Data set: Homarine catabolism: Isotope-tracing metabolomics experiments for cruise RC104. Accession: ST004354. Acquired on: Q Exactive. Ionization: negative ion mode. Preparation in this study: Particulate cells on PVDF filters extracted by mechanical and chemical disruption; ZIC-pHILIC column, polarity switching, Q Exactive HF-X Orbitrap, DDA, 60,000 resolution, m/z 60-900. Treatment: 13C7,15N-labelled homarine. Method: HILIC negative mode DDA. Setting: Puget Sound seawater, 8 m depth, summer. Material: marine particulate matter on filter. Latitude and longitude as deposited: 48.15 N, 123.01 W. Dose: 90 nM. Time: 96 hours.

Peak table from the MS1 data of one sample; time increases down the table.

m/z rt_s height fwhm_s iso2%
130.502 659 1.6e4 11 -
123.692 659 1.6e4 37 -
171.831 660 2.6e4 10 -
150.859 660 2.5e4 11 -
61.998 660 2.3e4 20 -
179.055 660 2.0e4 13 -
96.921 661 7.2e4 41 -
148.051 661 6.0e4 19 -
133.051 661 4.7e4 10 -
96.952 661 3.5e4 10 -
128.998 661 2.8e4 31 -
157.061 661 2.8e4 14 -
159.067 661 2.1e4 10 -
172.027 661 2.1e4 19 -
168.009 661 1.8e4 13 -
61.036 662 3.5e4 30 -
169.008 662 2.6e4 42 -
246.109 662 2.1e4 35 -
224.959 662 1.5e4 13 -
142.050 662 1.5e4 24 -
293.176 662 1.4e4 9 -
99.969 664 6.0e4 55 -
96.962 664 5.1e4 31 -
110.933 664 4.2e4 13 -
61.984 664 3.8e4 21 -
161.902 664 3.2e4 13 -
304.986 664 2.6e4 13 -
157.010 664 1.6e4 17 -
236.114 665 1.1e5 16 -
338.966 665 8.8e4 37 -
130.897 665 4.7e4 19 -
157.051 665 3.4e4 6 -
130.878 665 2.7e4 20 -
112.998 665 2.7e4 14 -
128.882 665 2.3e4 19 -
204.825 665 1.6e4 8 -
260.936 665 1.6e4 13 -
96.975 666 5.9e4 56 -
131.034 666 4.9e4 45 -
247.940 666 3.0e4 20 -
132.983 666 3.0e4 17 -
312.130 666 2.1e4 15 -
160.843 666 1.9e4 8 -
155.015 666 1.9e4 42 -
399.910 666 1.4e4 14 -
597.241 667 3.1e4 16 -
96.986 667 2.6e4 17 -
163.839 667 1.9e4 10 -
345.130 667 1.8e4 25 -
92.024 668 7.6e4 16 -
61.115 668 6.7e4 9 -
65.013 668 6.1e4 8 -
136.050 668 5.3e4 24 -
302.989 668 4.5e4 38 -
82.028 668 4.0e4 13 -
123.055 668 2.2e4 26 -
160.061 668 2.1e4 26 -
99.924 668 1.3e4 21 -
340.963 669 7.4e4 38 -
396.912 669 5.4e4 19 -
110.933 669 5.2e4 6 -
61.017 669 4.4e4 16 -
211.963 669 2.1e4 28 -
63.999 669 2.1e4 19 -
154.026 669 1.7e4 10 -
191.055 669 1.6e4 14 -
61.004 669 1.5e4 8 -
400.906 670 3.5e4 22 -
171.831 670 2.9e4 16 -
249.938 670 2.0e4 24 -
398.909 672 5.7e4 22 -
164.838 673 7.7e4 24 -
213.074 673 5.5e4 16 -
135.883 673 4.7e4 28 -
273.120 673 4.3e4 10 -
165.018 673 2.5e4 40 -
132.029 673 2.1e4 39 -
130.916 673 1.9e4 63 -
434.885 673 1.5e4 6 -
397.913 673 1.4e4 13 -
138.019 673 1.4e4 12 -
163.042 674 7.3e4 15 -
63.991 674 7.0e4 65 -
96.953 674 4.2e4 19 -
217.036 674 3.5e4 17 -
97.216 674 2.8e4 38 -
192.873 674 1.8e4 14 -
96.959 674 1.6e4 8 -
61.861 674 1.5e4 10 -
150.859 674 1.4e4 17 -
174.828 675 2.5e4 12 -
61.002 675 1.6e4 32 -
148.112 675 1.6e4 13 -
128.918 675 1.4e4 68 -
92.024 676 5.8e4 6 -
184.007 676 4.6e4 44 -
133.051 676 3.6e4 21 -
96.986 676 2.6e4 30 -
215.993 676 2.5e4 137 -
230.949 676 1.6e4 8 -
243.098 678 5.5e4 14 -
302.024 678 3.9e4 25 -
242.786 678 2.8e4 19 -
128.514 678 2.1e4 25 -
130.502 678 2.0e4 24 -
209.843 678 1.8e4 22 -
129.270 678 1.8e4 24 -
62.113 678 1.7e4 13 -
137.944 679 3.0e4 38 -
189.880 679 2.9e4 20 -
136.032 679 2.1e4 20 -
99.969 680 7.4e4 29 -
112.984 680 5.7e4 78 -
116.916 680 3.7e4 28 -
131.276 680 1.8e4 20 -
213.862 681 1.9e4 24 -
98.948 681 1.5e4 23 -
123.718 681 1.4e4 21 -
218.033 682 3.9e4 28 -
228.952 682 2.6e4 32 -
181.962 682 2.1e4 16 -
252.941 682 1.5e4 22 -
240.789 683 3.3e4 23 -
179.055 683 2.5e4 23 -
188.847 683 2.4e4 12 -
115.920 685 3.1e4 31 -
230.803 685 2.8e4 10 -
238.792 685 2.7e4 13 -
202.860 685 1.8e4 22 -
190.876 686 5.8e4 24 -
136.880 686 5.2e4 42 -
122.035 686 3.2e4 6 -
96.986 686 2.1e4 16 -
186.850 686 2.1e4 20 -
119.034 686 2.1e4 57 -
215.859 686 2.0e4 21 -
139.941 686 2.0e4 13 -
123.695 686 1.6e4 27 -
186.882 687 1.1e5 26 -
170.913 687 1.1e5 29 -
193.017 687 4.7e4 12 -
217.930 687 4.3e4 21 -
169.916 687 4.3e4 21 -
172.910 687 4.1e4 28 -
187.883 687 3.5e4 26 -
210.840 687 3.2e4 19 -
192.873 687 1.9e4 10 -
204.848 688 6.9e4 23 -
212.861 688 6.2e4 24 -
171.914 688 3.6e4 17 -
118.050 688 3.5e4 31 -
217.036 688 2.7e4 8 -
205.849 688 2.4e4 25 -
250.835 688 1.7e4 8 -
61.017 690 9.3e4 17 -
110.933 690 8.4e4 20 -
228.806 690 8.0e4 12 -
84.008 690 7.3e4 44 -
161.841 690 5.9e4 7 -
166.832 690 5.7e4 8 -
100.970 690 4.7e4 38 -
95.956 690 4.2e4 25 -
208.934 690 4.1e4 16 -
157.061 690 1.9e4 17 -
72.992 690 1.8e4 19 -
252.833 690 1.5e4 10 -
184.893 691 5.3e4 18 -
166.836 691 4.5e4 6 -
219.927 691 3.6e4 21 -
379.083 691 2.7e4 7 -
166.834 692 5.3e4 7 -
186.890 692 4.0e4 7 -
74.961 692 3.9e4 28 -
116.959 692 3.4e4 24 -
168.831 692 2.9e4 7 -
153.868 693 7.0e4 11 -
71.013 693 5.2e4 35 -
377.085 693 4.6e4 8 -
171.831 693 4.3e4 17 -
228.904 693 3.8e4 6 -
226.907 693 3.4e4 7 -
174.827 693 2.8e4 16 -
318.096 694 1.1e5 17 -
172.829 694 1.0e5 9 -
152.947 694 8.3e4 12 14
136.862 694 8.3e4 113 -
166.927 694 6.2e4 14 -
201.801 694 5.9e4 8 -
174.828 694 4.7e4 6 -
208.940 694 4.2e4 6 -
151.950 694 4.2e4 11 -
172.831 694 4.0e4 6 -
61.036 694 3.2e4 18 -
93.008 694 3.1e4 5 -
138.859 694 2.2e4 75 -
173.828 694 2.0e4 40 -
209.949 694 2.0e4 7 -
140.918 694 1.7e4 34 -
171.005 695 9.1e4 17 -
214.081 695 8.3e4 20 -
